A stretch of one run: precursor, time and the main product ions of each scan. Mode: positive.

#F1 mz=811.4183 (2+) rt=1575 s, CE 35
m/z (Th)	I [%]
456.320	3
666.083	12
679.870	33
680.558	23
722.652	9
723.566	3
727.817	6
736.576	100
737.459	17
788.111	16
789.054	6
793.634	7
801.385	5
802.129	5
994.429	3
1065.471	7
1066.444	5
1164.604	19
1165.583	11
1166.567	4
1221.473	5
1222.589	3

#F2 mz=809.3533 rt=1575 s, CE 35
m/z (Th)	I [%]
492.181	7
493.163	18
494.224	3
613.255	7
614.172	25
615.260	10
645.229	26
646.133	100
647.259	27
776.224	30
777.296	12

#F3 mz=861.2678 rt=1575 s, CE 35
m/z (Th)	I [%]
546.202	8
667.298	14
699.100	53
738.184	3
828.245	15
829.145	100

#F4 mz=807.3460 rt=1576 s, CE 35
m/z (Th)	I [%]
492.163	20
613.116	27
645.121	100
775.137	23

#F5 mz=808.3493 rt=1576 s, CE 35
m/z (Th)	I [%]
492.126	21
493.164	4
613.199	30
614.199	13
645.123	100
646.195	26
684.229	4
775.177	39
776.286	19

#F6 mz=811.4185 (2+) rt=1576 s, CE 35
m/z (Th)	I [%]
666.042	14
680.096	49
681.058	8
722.656	13
727.730	4
736.604	100
737.506	18
787.862	9
788.571	13
793.201	8
794.096	4
801.807	6
994.491	5
1065.486	8
1066.599	4
1164.553	19
1165.514	10
1166.597	3
1221.523	6
1222.546	5

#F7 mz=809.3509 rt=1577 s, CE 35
m/z (Th)	I [%]
492.289	9
493.304	11
613.272	12
614.194	30
615.257	4
645.225	22
646.154	100
647.270	4
685.202	5
775.507	5
776.196	56
777.206	9
780.432	4

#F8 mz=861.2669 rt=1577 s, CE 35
m/z (Th)	I [%]
534.301	3
546.067	9
576.164	4
667.220	16
698.237	4
699.162	57
737.952	5
829.109	100

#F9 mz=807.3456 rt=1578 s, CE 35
m/z (Th)	I [%]
492.247	22
613.109	36
644.622	14
645.223	100
684.182	6
775.239	39

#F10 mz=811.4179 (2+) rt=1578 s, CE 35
m/z (Th)	I [%]
666.069	21
667.000	6
679.781	39
680.509	46
722.605	18
723.491	7
727.728	8
736.341	100
737.068	88
737.994	6
788.126	31
789.004	8
793.240	14
794.059	7
801.728	8
1065.543	11
1066.486	5
1164.533	24
1165.584	14
1166.569	6
1221.534	10
1222.533	7

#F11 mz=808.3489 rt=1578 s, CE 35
m/z (Th)	I [%]
490.279	3
492.113	16
493.210	14
613.196	49
614.185	44
645.173	89
646.127	100
652.169	5
684.190	10
685.253	7
775.264	70
776.219	59

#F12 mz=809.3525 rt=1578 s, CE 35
m/z (Th)	I [%]
492.249	7
493.190	12
523.181	4
613.331	18
614.182	32
615.132	8
645.202	29
646.140	100
647.146	10
653.089	6
685.162	10
697.018	3
775.546	11
776.250	91
777.354	22
780.408	11
790.204	6
791.369	6

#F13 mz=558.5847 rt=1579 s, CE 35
m/z (Th)	I [%]
456.414	11
461.766	6
462.433	61
465.925	8
471.714	100
503.398	15
509.243	6
543.804	4
546.466	8
547.129	18

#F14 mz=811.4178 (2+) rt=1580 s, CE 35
m/z (Th)	I [%]
665.812	7
666.487	7
680.076	47
681.023	9
722.529	11
727.765	4
736.585	100
737.505	18
787.829	10
788.589	10
793.215	6
794.073	5
801.676	7
994.485	4
1065.527	8
1066.491	3
1164.526	15
1165.576	9
1166.617	3
1221.531	6
1222.591	5

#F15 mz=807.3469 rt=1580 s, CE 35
m/z (Th)	I [%]
492.294	12
522.190	5
613.210	41
645.094	100
652.174	5
684.255	13
775.190	59

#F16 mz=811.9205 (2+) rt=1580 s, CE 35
m/z (Th)	I [%]
666.304	13
666.963	6
680.297	54
681.118	20
722.906	15
723.652	4
728.141	7
736.779	100
737.545	46
788.543	24
789.549	3
793.400	4
794.026	6
802.192	10
995.494	4
1065.477	4
1066.486	7
1164.568	9
1165.560	21
1166.546	6
1222.604	8

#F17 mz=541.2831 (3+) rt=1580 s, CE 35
m/z (Th)	I [%]
491.387	14
497.924	5
509.812	10
525.675	7
680.130	4
736.528	100
737.386	6

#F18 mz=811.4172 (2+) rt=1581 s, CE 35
m/z (Th)	I [%]
308.288	5
666.061	20
666.960	5
679.823	39
680.562	49
722.718	20
728.256	5
736.328	79
736.988	100
737.926	6
788.108	28
788.921	6
793.685	13
801.778	11
994.416	6
1065.440	11
1066.463	6
1164.537	27
1165.612	20
1166.684	5
1221.582	11
1222.539	7

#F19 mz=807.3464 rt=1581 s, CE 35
m/z (Th)	I [%]
492.246	11
522.249	5
613.206	55
644.564	10
645.190	100
652.163	6
684.208	16
757.339	3
775.172	77

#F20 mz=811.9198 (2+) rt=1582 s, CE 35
m/z (Th)	I [%]
666.268	11
667.041	5
680.312	46
681.104	13
722.840	12
723.618	5
728.126	5
736.842	100
737.586	30
788.377	16
789.132	6
793.599	10
794.467	3
802.224	7
995.482	3
1065.527	4
1066.520	7
1164.667	7
1165.588	18
1166.589	5
1221.729	4
1222.638	6

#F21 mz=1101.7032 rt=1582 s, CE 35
m/z (Th)	I [%]
338.984	4
485.378	18
486.284	17
487.215	4
504.203	5
607.243	9
608.406	6
647.266	22
648.381	19
665.310	100
666.301	65
835.362	3
891.477	4
892.510	9
893.471	9
971.142	5
988.549	4
989.445	4
1043.278	10
1044.556	17
1083.533	14
1084.627	27

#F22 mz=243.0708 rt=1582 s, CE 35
m/z (Th)	I [%]
113.065	14
130.141	7
136.102	9
150.062	6
158.041	12
173.149	14
174.186	9
183.142	21
185.144	6
187.095	17
196.134	13
197.098	26
198.997	26
201.987	100
208.884	6
211.168	9
215.256	15
222.198	42
223.151	31
225.072	84
227.752	9
230.821	11

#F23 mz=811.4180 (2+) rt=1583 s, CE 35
m/z (Th)	I [%]
665.844	8
666.488	5
679.858	26
680.490	31
722.689	15
727.718	4
736.568	100
737.467	19
788.068	20
789.019	5
793.238	6
794.075	4
801.697	5
994.451	3
1065.463	7
1066.501	3
1164.568	17
1165.553	10
1166.574	4
1221.562	7
1222.542	3

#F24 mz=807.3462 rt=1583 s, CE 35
m/z (Th)	I [%]
492.243	6
522.112	6
613.242	54
645.204	100
652.205	6
684.181	20
775.244	91

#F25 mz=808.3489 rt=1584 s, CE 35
m/z (Th)	I [%]
490.203	3
492.182	4
522.132	5
523.242	3
613.228	58
614.276	45
645.101	67
646.131	61
652.345	7
653.268	5
684.172	17
685.252	13
757.241	3
775.227	100
776.319	86

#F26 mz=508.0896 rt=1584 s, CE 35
m/z (Th)	I [%]
296.150	19
304.291	16
371.147	23
377.817	15
404.444	13
416.326	22
417.870	21
422.100	14
427.073	21
437.322	14
451.194	15
461.863	56
462.871	19
464.077	18
467.073	15
475.798	100
476.404	29
489.258	20
490.165	87
491.259	44
492.085	72
492.693	14

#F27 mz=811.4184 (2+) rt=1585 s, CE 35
m/z (Th)	I [%]
666.144	9
680.119	55
680.976	11
722.632	13
723.654	4
728.146	6
736.610	100
737.481	20
788.094	21
789.057	6
793.176	7
794.118	5
801.792	6
994.431	4
1065.594	8
1066.582	4
1164.495	18
1165.497	9
1221.610	6
1222.555	5

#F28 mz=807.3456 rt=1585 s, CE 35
m/z (Th)	I [%]
492.093	4
522.125	6
613.261	50
645.124	100
652.214	7
684.212	18
775.242	86

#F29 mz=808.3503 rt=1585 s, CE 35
m/z (Th)	I [%]
522.233	4
613.154	50
614.253	16
645.177	73
646.324	18
652.155	6
684.174	16
685.300	4
775.219	100
776.217	36

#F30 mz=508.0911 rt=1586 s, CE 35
m/z (Th)	I [%]
245.088	6
285.319	8
354.215	6
378.129	6
380.317	6
395.053	10
415.484	6
417.219	9
423.337	9
426.796	6
429.224	8
445.098	7
458.321	8
461.975	8
464.013	21
466.966	7
475.523	22
476.149	100
480.269	6
490.090	55
491.959	14
498.747	12

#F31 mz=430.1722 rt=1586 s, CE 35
m/z (Th)	I [%]
127.150	10
137.082	9
161.151	8
175.063	5
186.969	8
189.105	87
191.104	4
207.160	20
213.110	4
231.044	100
237.142	4
248.080	31
249.050	9
255.156	30
266.142	27
273.096	81
291.075	4
359.110	28
377.093	60
395.093	8
402.083	4
412.139	5

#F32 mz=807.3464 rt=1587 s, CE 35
m/z (Th)	I [%]
490.187	4
492.194	3
522.261	5
613.248	56
645.154	92
652.261	6
684.177	20
775.223	100

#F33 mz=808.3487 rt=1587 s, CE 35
m/z (Th)	I [%]
522.226	4
613.164	48
614.303	16
645.120	71
646.202	18
652.190	6
684.180	15
685.189	5
775.250	100
776.216	42

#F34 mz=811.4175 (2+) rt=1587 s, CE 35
m/z (Th)	I [%]
666.119	13
680.126	47
681.106	9
722.563	14
727.694	4
736.613	100
737.436	19
788.140	19
789.147	5
793.485	9
801.854	6
994.429	4
1065.526	7
1164.545	16
1165.606	9
1166.602	3
1221.552	6
1222.545	5

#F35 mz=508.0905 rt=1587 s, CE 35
m/z (Th)	I [%]
264.253	12
307.681	10
346.302	10
377.783	29
415.038	9
416.043	11
417.441	13
420.126	10
427.305	27
439.198	10
458.070	10
461.811	10
463.815	23
464.818	9
467.096	9
468.358	15
470.953	11
476.052	100
480.104	13
489.497	39
490.359	44
492.070	84

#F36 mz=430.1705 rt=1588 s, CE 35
m/z (Th)	I [%]
127.092	10
137.161	13
145.065	6
161.187	11
175.076	5
187.148	10
189.135	97
207.091	29
227.119	5
231.033	100
237.178	4
245.200	4
248.037	38
249.062	11
255.150	39
266.067	33
273.100	88
291.001	6
359.159	29
377.091	73
395.068	13
412.264	7

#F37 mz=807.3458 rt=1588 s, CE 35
m/z (Th)	I [%]
522.254	4
613.163	43
645.157	57
652.184	5
684.236	13
775.267	100

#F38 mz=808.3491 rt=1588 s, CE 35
m/z (Th)	I [%]
613.197	38
614.201	13
645.141	48
646.158	13
652.244	6
684.205	11
775.257	100
776.239	35

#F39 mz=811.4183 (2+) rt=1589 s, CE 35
m/z (Th)	I [%]
665.760	6
666.455	9
680.101	48
680.922	8
722.685	13
728.126	4
736.552	100
737.489	19
788.168	20
789.044	5
792.967	4
793.703	5
801.498	5
1065.454	8
1066.443	4
1164.539	17
1165.513	10
1166.626	4
1221.534	6
1222.544	4

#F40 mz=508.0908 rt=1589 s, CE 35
m/z (Th)	I [%]
259.064	11
328.329	15
370.964	11
387.101	8
395.158	9
421.961	15
423.264	11
435.242	11
444.250	8
444.993	17
447.738	12
460.445	15
463.921	11
467.116	9
475.370	23
476.101	100
488.047	16
489.472	10
490.100	57
491.115	11
491.718	47
492.355	36

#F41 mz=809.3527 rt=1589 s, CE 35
m/z (Th)	I [%]
613.214	10
614.230	35
615.233	11
645.369	8
646.209	30
647.228	7
653.265	5
685.262	8
775.526	10
776.264	100
777.235	34

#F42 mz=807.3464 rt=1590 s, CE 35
m/z (Th)	I [%]
613.254	36
645.156	33
652.200	5
684.156	9
775.188	100

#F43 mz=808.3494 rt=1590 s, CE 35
m/z (Th)	I [%]
613.188	34
614.296	13
645.160	31
646.141	8
652.257	5
684.201	8
685.243	3
775.224	100
776.217	40

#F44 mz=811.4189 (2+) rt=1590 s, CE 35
m/z (Th)	I [%]
666.060	13
666.982	3
679.912	30
680.552	25
722.712	13
728.028	7
736.575	100
737.459	18
787.828	13
788.656	11
793.148	7
793.857	3
801.723	7
994.355	3
1065.489	7
1066.580	4
1164.515	15
1165.545	10
1166.557	4
1221.537	5
1222.591	5

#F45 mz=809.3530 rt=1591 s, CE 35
m/z (Th)	I [%]
613.378	9
614.252	25
615.246	7
645.381	7
646.220	21
647.223	4
653.231	4
685.212	6
776.163	100
777.296	26

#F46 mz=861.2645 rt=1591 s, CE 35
m/z (Th)	I [%]
534.249	4
546.070	5
576.219	5
667.114	44
698.329	18
699.150	100
706.203	6
738.096	17
828.082	8
829.216	40

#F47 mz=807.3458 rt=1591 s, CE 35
m/z (Th)	I [%]
613.192	37
645.140	27
652.244	5
684.170	8
775.244	100

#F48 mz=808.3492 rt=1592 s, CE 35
m/z (Th)	I [%]
613.178	31
614.206	10
645.163	27
646.291	5
652.199	4
684.135	7
775.249	100
776.300	33

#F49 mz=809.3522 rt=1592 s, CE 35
m/z (Th)	I [%]
613.198	7
614.237	29
615.218	13
645.182	4
646.200	18
647.265	7
653.298	4
685.253	5
776.221	100
777.253	49

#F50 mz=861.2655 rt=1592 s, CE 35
m/z (Th)	I [%]
534.233	6
546.212	3
576.087	6
667.070	55
697.469	3
698.307	21
699.096	100
706.143	6
738.065	21
828.094	8
829.159	43

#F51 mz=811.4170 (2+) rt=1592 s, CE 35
m/z (Th)	I [%]
666.106	22
680.070	63
680.974	14
722.634	14
723.622	5
728.192	6
736.383	100
737.059	84
737.994	6
778.249	5
788.143	25
789.061	7
793.294	9
794.098	5
801.683	8
994.499	6
1065.543	10
1164.516	23
1165.528	12
1166.600	5
1221.577	10
1222.537	6

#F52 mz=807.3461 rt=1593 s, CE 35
m/z (Th)	I [%]
613.258	33
645.160	22
652.177	5
684.215	6
775.202	100

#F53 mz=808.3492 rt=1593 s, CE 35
m/z (Th)	I [%]
613.188	30
614.245	16
645.207	20
646.307	9
652.211	4
684.248	6
685.206	3
775.225	100
776.242	58

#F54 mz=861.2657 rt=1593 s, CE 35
m/z (Th)	I [%]
534.224	4
546.152	4
576.057	4
666.336	5
667.100	40
699.006	100
706.134	4
737.469	3
738.195	10
828.087	6
829.085	33

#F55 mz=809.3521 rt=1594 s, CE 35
m/z (Th)	I [%]
613.249	8
614.221	30
615.235	8
645.339	5
646.252	16
647.222	5
653.250	5
685.153	6
775.567	12
776.269	100
777.278	41

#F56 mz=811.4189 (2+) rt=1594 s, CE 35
m/z (Th)	I [%]
665.729	7
666.470	7
680.067	43
681.047	11
722.327	8
723.091	5
727.631	3
736.623	100
737.464	18
788.142	15
788.886	4
793.182	5
794.104	5
801.768	7
994.434	3
1065.535	7
1066.538	4
1164.531	14
1165.509	9
1221.546	5

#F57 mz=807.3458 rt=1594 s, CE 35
m/z (Th)	I [%]
613.261	32
645.315	15
652.181	4
684.184	5
775.185	100

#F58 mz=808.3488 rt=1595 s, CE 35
m/z (Th)	I [%]
613.195	30
614.240	11
645.180	17
646.258	5
652.256	5
684.235	6
775.261	100
776.234	38

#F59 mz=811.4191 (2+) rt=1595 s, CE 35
m/z (Th)	I [%]
308.189	3
665.783	8
666.524	9
680.074	50
681.016	10
722.669	12
727.697	4
736.619	100
737.452	19
787.902	9
788.566	12
792.774	3
793.627	7
801.689	6
994.480	4
1065.504	6
1066.496	6
1164.581	15
1165.616	9
1221.601	8
1222.609	4

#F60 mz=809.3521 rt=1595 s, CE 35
m/z (Th)	I [%]
613.332	10
614.252	28
615.297	14
645.285	6
646.183	14
647.247	9
653.234	5
685.190	6
686.265	4
776.224	100
777.248	71

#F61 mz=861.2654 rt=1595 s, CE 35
m/z (Th)	I [%]
534.116	5
576.098	7
667.041	61
698.558	34
699.227	100
706.106	5
738.150	14
739.136	4
828.091	6
829.215	48

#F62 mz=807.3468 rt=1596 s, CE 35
m/z (Th)	I [%]
613.226	30
645.215	16
652.173	4
684.140	5
775.190	100

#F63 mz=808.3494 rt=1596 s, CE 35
m/z (Th)	I [%]
613.233	29
614.354	9
645.216	17
646.208	4
652.207	4
684.185	5
775.222	100
776.262	29

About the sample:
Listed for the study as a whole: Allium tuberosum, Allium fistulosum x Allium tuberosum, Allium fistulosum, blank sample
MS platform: LTQ-FT (Thermo Fisher Scientific)
Sample: cultivar: Nakamidori; organism: Allium fistulosum x Allium tuberosum; tissue: leaf
Title: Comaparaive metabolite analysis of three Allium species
